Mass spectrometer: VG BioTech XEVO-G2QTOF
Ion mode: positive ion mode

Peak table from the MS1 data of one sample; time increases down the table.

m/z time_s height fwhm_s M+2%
135.080 227 4.0e2 6 -
458.161 227 3.2e2 8 -
523.200 227 2.8e2 9 -
806.404 228 8.6e2 5 -
417.175 228 8.3e2 8 26
813.331 228 6.0e2 5 -
642.287 228 4.8e2 8 -
827.348 228 4.7e2 6 -
438.226 228 3.8e2 8 -
137.096 228 3.3e2 8 -
237.191 228 1.6e2 11 -
576.275 230 6.7e2 15 -
684.261 230 5.9e2 5 -
203.179 230 5.7e2 5 -
1018.443 230 2.5e2 14 -
168.068 230 1.9e2 9 -
135.117 231 5.4e2 7 -
85.029 231 4.4e2 9 -
167.106 231 4.0e2 10 -
1020.497 231 3.7e2 12 -
490.178 231 2.8e2 11 -
658.292 231 1.9e2 11 -
1002.477 231 1.8e2 11 -
611.292 231 1.7e2 7 -
473.215 231 1.5e2 10 -
573.232 231 1.5e2 15 -
309.079 233 7.5e2 6 -
640.291 233 4.5e2 6 -
153.127 233 4.3e2 11 -
467.235 233 4.2e2 9 -
189.089 233 3.5e2 7 -
503.185 233 3.4e2 10 -
404.191 233 3.4e2 15 -
267.173 233 2.5e2 12 -
123.079 233 2.3e2 13 -
164.066 233 1.9e2 10 -
594.282 234 7.9e2 12 -
225.145 234 4.8e2 9 -
640.269 234 3.9e2 4 -
389.217 237 3.2e2 14 -
792.270 237 2.4e2 5 -
498.242 237 1.9e2 12 -
550.255 237 1.6e2 11 -
521.276 237 1.6e2 10 -
110.022 237 1.4e2 12 -
255.197 238 8.4e2 7 -
237.185 238 8.0e2 6 -
371.204 238 6.1e2 11 -
417.148 238 3.9e2 12 -
533.266 238 3.1e2 12 -
387.207 238 3.0e2 11 -
435.164 238 2.9e2 11 -
163.113 238 2.9e2 21 -
498.257 241 6.9e2 5 -
606.289 241 6.8e2 7 -
475.219 241 2.9e2 9 -
489.282 241 2.8e2 4 -
588.270 241 2.8e2 9 -
451.250 241 1.9e2 10 -
217.163 241 1.7e2 11 -
317.175 241 1.4e2 6 -
706.257 242 4.5e2 7 -
330.134 242 3.1e2 16 -
151.072 242 2.8e2 9 -
253.179 242 2.6e2 3 -
552.338 242 1.9e2 13 -
259.201 242 1.9e2 5 -
299.162 242 1.3e2 5 -
810.349 243 4.9e2 14 -
173.134 243 4.8e2 29 -
158.958 243 4.4e2 11 -
165.127 243 2.6e2 30 -
107.085 243 2.6e2 12 -
534.232 243 1.6e2 7 -
201.163 244 5.5e2 9 -
513.180 244 4.4e2 8 -
287.129 244 2.6e2 6 -
449.228 244 2.5e2 18 -
601.229 244 2.3e2 13 -
189.127 244 2.2e2 11 -
163.040 244 2.1e2 14 -
153.090 244 1.5e2 8 -
283.169 245 7.8e2 8 -
319.189 245 6.6e2 8 -
441.299 245 5.3e2 8 -
481.219 245 3.5e2 6 -
325.122 245 3.1e2 23 -
123.115 245 2.3e2 9 -
125.095 245 1.8e2 12 -
133.099 248 5.9e2 8 -
182.191 248 5.5e2 9 -
197.114 248 5.0e2 13 -
621.372 248 4.8e2 8 -
548.301 248 3.4e2 12 -
487.265 248 3.3e2 15 -
211.133 248 2.9e2 8 -
603.261 248 2.5e2 13 -
427.168 248 1.4e2 12 -
205.125 248 1.4e2 9 -
590.296 249 4.2e2 14 -
469.245 249 3.7e2 15 -
487.273 249 3.6e2 22 -
151.076 249 2.5e2 12 -
119.084 249 2.4e2 39 -
656.272 249 2.2e2 13 -
557.280 249 1.3e2 10 -
135.080 250 2.0e2 30 -
163.110 250 1.7e2 16 -
684.263 251 4.1e2 14 -
702.267 251 2.3e2 12 -
344.147 253 3.6e2 18 -
559.230 253 2.8e2 7 -
522.207 253 2.3e2 11 -
501.164 253 1.9e2 29 -
665.213 255 6.1e2 15 -
501.237 255 5.2e2 17 -
654.254 255 4.1e2 11 -
519.261 255 3.5e2 7 -
574.279 255 3.4e2 12 -
415.234 255 3.3e2 11 -
387.206 255 3.0e2 8 -
147.114 255 2.0e2 10 -
159.117 255 2.0e2 18 -
442.303 257 9.2e2 16 -
585.223 257 7.2e2 8 -
485.249 257 7.1e2 15 -
565.211 257 6.0e2 12 -
501.245 257 5.0e2 23 -
381.138 257 4.3e2 4 -
783.437 257 4.3e2 8 -
135.117 257 3.8e2 15 -
622.249 257 2.8e2 16 -
574.271 257 2.6e2 21 -
413.184 257 2.4e2 30 -
639.375 257 2.2e2 10 -
221.156 257 2.0e2 13 -
109.102 257 1.6e2 16 -
578.194 258 2.8e2 12 -
439.287 258 2.4e2 11 -
205.086 260 8.6e2 8 -
485.259 260 6.9e2 11 -
453.264 260 5.6e2 7 -
253.180 260 5.4e2 13 -
199.148 260 4.5e2 16 -
626.315 260 3.4e2 19 -
147.119 260 2.6e2 12 -
603.363 261 7.7e2 9 -
469.260 261 5.7e2 8 -
435.256 261 3.7e2 14 -
605.359 261 3.3e2 19 -
328.241 261 2.9e2 9 -
611.163 261 2.6e2 8 -
559.240 261 2.3e2 8 -
159.113 261 2.3e2 17 -
251.166 261 2.2e2 17 -
450.232 261 1.9e2 8 -
167.108 261 1.2e2 19 -
475.218 263 7.2e2 9 -
267.175 263 6.3e2 12 -
137.095 263 5.8e2 9 -
345.136 263 5.6e2 9 -
195.064 263 5.4e2 17 -
628.284 263 4.4e2 9 -
149.133 263 4.1e2 18 -
145.100 263 4.1e2 8 -
455.276 263 3.5e2 14 -
305.246 263 3.1e2 14 -
586.234 263 2.4e2 12 -
737.323 263 2.0e2 10 -
257.190 265 8.7e2 5 -
213.184 265 7.4e2 7 -
285.188 265 4.4e2 10 -
225.150 265 4.3e2 14 -
158.001 265 4.3e2 12 -
205.073 265 3.9e2 21 -
535.239 265 3.4e2 11 -
421.273 265 3.1e2 10 -
181.048 265 3.0e2 21 -
736.338 265 2.9e2 9 -
599.228 265 1.3e2 11 -
173.132 266 6.7e2 15 -
604.272 266 4.4e2 9 -
577.261 266 3.7e2 7 -
643.295 266 3.1e2 23 -
754.347 266 2.8e2 17 -
485.233 266 2.7e2 10 -
110.019 266 2.3e2 12 -
656.267 266 2.0e2 26 -
638.296 266 1.7e2 8 -
153.091 266 1.3e2 10 -
963.278 267 8.3e2 8 -
163.148 267 6.1e2 5 -
235.169 267 5.6e2 21 -
151.074 267 4.8e2 12 -
397.222 267 3.6e2 14 -
301.216 267 2.2e2 14 -
416.265 268 6.4e2 7 -
631.311 268 3.5e2 7 -
161.131 268 2.6e2 35 -
584.234 268 2.4e2 11 -
564.311 271 3.5e2 8 -
592.203 273 9.1e2 6 -
740.347 273 4.0e2 8 -
1208.540 275 3.1e2 18 -
1110.536 277 7.0e2 11 -
1128.558 277 6.2e2 11 -
1210.531 277 5.2e2 14 -
125.056 277 2.8e2 11 -
467.244 280 5.0e2 13 -
738.347 282 7.7e2 20 -
285.183 282 5.4e2 15 -
203.179 283 6.6e2 12 -
207.066 283 5.2e2 10 -
461.245 283 4.5e2 17 -
553.251 283 1.7e2 10 -
475.308 283 1.7e2 29 -
173.133 286 6.1e2 19 -
145.049 286 4.6e2 37 -
451.247 286 4.4e2 10 -
213.184 286 4.0e2 7 -
496.157 286 3.8e2 10 -
85.028 286 3.3e2 12 -
601.242 286 3.1e2 29 -
461.324 286 3.0e2 19 -
217.155 286 2.8e2 10 -
1194.525 286 2.2e2 14 -
501.239 287 4.2e2 14 -
195.061 287 2.8e2 18 -
367.124 289 7.0e2 12 -
283.169 289 5.8e2 13 -
170.087 289 4.1e2 18 -
123.116 289 3.7e2 19 -
247.170 289 3.7e2 22 -
406.199 289 3.6e2 12 -
1067.526 289 3.5e2 13 -
151.111 289 2.8e2 12 -
299.200 289 2.1e2 12 -
422.188 290 6.8e2 19 -
1082.458 290 2.7e2 13 -
265.158 290 2.4e2 9 -
423.209 292 7.6e2 12 -
423.192 292 6.2e2 12 -
231.049 292 5.6e2 9 -
589.275 292 5.1e2 17 -
595.290 292 3.7e2 19 -
109.100 295 8.4e2 10 -
207.138 295 5.9e2 12 -
215.177 295 4.3e2 13 -
1248.660 295 3.8e2 9 -
485.263 295 3.2e2 22 -
659.262 296 8.0e2 9 -
487.267 296 7.2e2 16 -
317.247 296 5.9e2 7 -
271.203 296 5.1e2 15 -
485.248 296 4.7e2 13 -
301.180 296 4.6e2 16 -
235.170 296 4.0e2 13 -
299.197 296 3.8e2 16 -
585.341 298 9.2e2 13 -
735.320 298 7.1e2 11 -
365.136 298 5.2e2 8 -
469.255 298 5.2e2 21 -
301.220 298 3.9e2 28 -
451.254 298 3.5e2 8 -
325.114 298 3.3e2 28 -
304.232 298 2.7e2 15 -
698.251 298 2.5e2 11 -
1264.639 299 5.2e2 15 -
109.029 299 4.6e2 16 -
663.378 302 7.6e2 12 -
421.276 302 7.4e2 15 -
169.048 302 2.8e2 18 -
125.060 302 2.5e2 8 -
110.019 302 1.7e2 17 -
548.305 304 4.6e2 12 -
652.245 304 4.1e2 13 -
1246.652 304 3.7e2 17 -
417.240 304 3.2e2 12 -
454.271 304 2.4e2 19 -
141.092 304 1.9e2 19 -
221.191 305 5.9e2 13 -
121.100 305 3.2e2 38 -
267.209 305 3.2e2 17 -
875.347 305 1.6e2 15 -
541.207 307 6.8e2 8 -
707.376 307 6.0e2 6 -
147.116 307 5.5e2 54 -
344.153 307 5.0e2 10 -
195.136 307 3.4e2 11 -
202.167 307 2.4e2 10 -
449.214 307 2.3e2 17 -
565.269 307 2.0e2 9 -
365.141 309 8.8e2 6 -
705.344 309 5.3e2 6 -
726.314 309 5.1e2 6 -
455.279 309 4.5e2 21 -
158.961 309 3.0e2 40 -
317.204 309 3.0e2 20 -
435.259 309 1.9e2 6 -
849.302 309 1.7e2 12 -
457.291 310 9.0e2 19 -
643.258 310 7.6e2 8 -
437.265 310 4.0e2 20 -
536.257 310 2.4e2 14 -
550.213 312 6.6e2 12 -
195.066 312 4.2e2 13 -
231.054 312 3.6e2 10 -
505.287 312 3.3e2 8 -
587.241 312 3.0e2 8 -
830.290 312 2.9e2 15 -
111.019 312 2.7e2 53 -
178.056 312 2.5e2 13 -
321.242 313 7.7e2 11 -
787.307 313 5.9e2 5 -
541.218 313 2.1e2 11 -
229.156 313 1.7e2 13 -
578.314 314 6.3e2 7 -
277.633 314 5.6e2 5 -
1092.512 314 3.3e2 7 -
483.239 314 2.3e2 11 -
470.259 314 2.3e2 24 -
235.172 317 7.4e2 10 -
433.231 317 7.0e2 15 -
415.226 317 4.9e2 13 -
319.226 317 4.6e2 13 -
381.139 317 4.3e2 13 -
207.135 317 3.4e2 22 -
143.107 317 2.2e2 26 -
1169.467 319 7.5e2 11 -
267.177 319 6.9e2 16 -
235.168 319 5.1e2 15 -
173.131 319 4.9e2 14 -
1174.480 319 3.8e2 15 -
207.064 319 3.6e2 15 -
317.210 319 3.5e2 15 -
259.204 319 2.0e2 15 -
1209.507 319 1.4e2 19 -
233.190 320 9.1e2 22 -
239.177 320 6.1e2 7 -
311.203 320 5.7e2 10 -
217.156 320 5.4e2 13 -
530.315 320 5.1e2 7 -
141.089 320 5.0e2 13 -
407.252 320 3.5e2 10 -
257.191 320 3.4e2 10 -
437.259 320 2.9e2 26 -
227.180 320 2.7e2 10 -
325.118 320 2.5e2 11 -
569.275 320 2.4e2 10 -
1106.481 321 5.8e2 18 -
167.069 321 5.1e2 13 -
1107.532 321 3.6e2 7 -
1031.446 321 2.6e2 9 -
1170.489 321 2.5e2 14 -
529.190 324 8.3e2 15 -
987.507 324 4.5e2 9 -
501.324 326 8.1e2 8 -
151.074 326 6.9e2 22 -
709.377 326 6.6e2 11 -
1161.974 326 5.9e2 10 -
1152.483 326 5.8e2 14 -
710.306 326 5.4e2 12 -
107.085 326 5.2e2 18 -
199.149 326 4.5e2 33 -
1101.531 326 4.4e2 10 -
549.267 326 3.6e2 19 -
1444.070 326 3.3e2 8 -
283.204 328 5.3e2 23 -
553.304 328 5.0e2 22 -
95.085 328 4.0e2 15 -
143.069 328 3.8e2 15 -
1147.422 328 3.1e2 14 -
302.217 328 2.2e2 15 -
159.116 329 6.8e2 14 -
1153.472 329 5.8e2 10 -
367.123 329 5.0e2 17 -
125.058 329 4.4e2 21 -
1005.563 329 3.4e2 16 -
751.301 329 3.3e2 14 -
323.257 329 3.1e2 26 -
1207.479 329 1.8e2 9 -
445.315 329 1.4e2 18 -
683.245 332 6.8e2 12 -
288.241 332 3.5e2 15 -
319.229 332 3.2e2 18 -
530.195 332 2.6e2 11 -
189.163 332 1.9e2 34 -
556.269 334 4.6e2 4 -
618.258 334 4.6e2 15 -
283.165 334 3.1e2 17 -
259.203 335 9.2e2 8 -
523.256 335 1.8e2 11 -
339.104 337 8.3e2 18 -
597.258 337 4.8e2 13 -
161.132 337 2.8e2 18 -
163.111 337 1.4e2 14 -
1071.512 339 9.2e2 5 -
457.292 339 2.3e2 15 -
317.211 339 1.9e2 15 -
552.277 339 1.9e2 13 -
